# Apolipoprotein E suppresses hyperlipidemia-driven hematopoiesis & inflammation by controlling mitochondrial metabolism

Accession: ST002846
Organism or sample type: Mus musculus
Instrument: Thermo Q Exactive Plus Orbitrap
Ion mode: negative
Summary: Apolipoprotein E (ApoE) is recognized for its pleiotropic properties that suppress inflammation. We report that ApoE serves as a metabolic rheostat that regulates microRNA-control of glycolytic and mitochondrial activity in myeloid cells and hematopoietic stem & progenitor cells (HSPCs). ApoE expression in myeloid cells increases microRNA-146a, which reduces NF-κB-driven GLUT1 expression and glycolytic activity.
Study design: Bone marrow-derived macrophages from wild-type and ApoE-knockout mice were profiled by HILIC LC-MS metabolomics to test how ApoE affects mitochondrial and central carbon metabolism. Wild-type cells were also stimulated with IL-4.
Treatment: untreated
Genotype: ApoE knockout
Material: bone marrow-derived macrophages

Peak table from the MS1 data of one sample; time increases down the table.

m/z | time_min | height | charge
824.586 | 3.64 | 1.3e5 | -
343.249 | 3.64 | 1.2e5 | -
341.270 | 3.64 | 1.1e5 | -
339.159 | 3.64 | 1.1e5 | -
147.947 | 3.64 | 9.9e4 | -
227.056 | 3.64 | 8.9e4 | -
367.215 | 3.64 | 7.7e4 | -
167.878 | 3.64 | 7.3e4 | -
385.224 | 3.64 | 6.5e4 | -
840.584 | 3.66 | 7.2e5 | 1
311.223 | 3.66 | 6.9e5 | 1
826.602 | 3.66 | 4.0e5 | 1
197.082 | 3.66 | 3.4e5 | -
181.992 | 3.66 | 3.1e5 | -
141.092 | 3.66 | 2.7e5 | -
307.205 | 3.66 | 2.6e5 | -
205.123 | 3.66 | 2.5e5 | -
193.064 | 3.66 | 1.9e5 | -
776.565 | 3.66 | 1.6e5 | -
463.166 | 3.66 | 1.5e5 | -
185.028 | 3.66 | 1.3e5 | -
277.158 | 3.66 | 1.3e5 | -
347.145 | 3.66 | 1.2e5 | -
369.229 | 3.66 | 9.5e4 | -
193.054 | 3.66 | 9.2e4 | -
116.025 | 3.66 | 7.4e4 | -
369.192 | 3.66 | 5.6e4 | -
750.550 | 3.69 | 5.0e5 | 1
345.148 | 3.69 | 5.0e5 | -
158.939 | 3.69 | 4.0e5 | -
236.105 | 3.69 | 2.5e5 | -
297.135 | 3.69 | 2.2e5 | -
165.019 | 3.69 | 1.7e5 | -
195.034 | 3.69 | 1.4e5 | -
305.124 | 3.69 | 1.3e5 | -
286.138 | 3.69 | 1.1e5 | -
329.153 | 3.72 | 9.1e5 | -
748.535 | 3.72 | 7.4e5 | 1
199.061 | 3.72 | 4.8e5 | -
115.004 | 3.72 | 4.3e5 | -
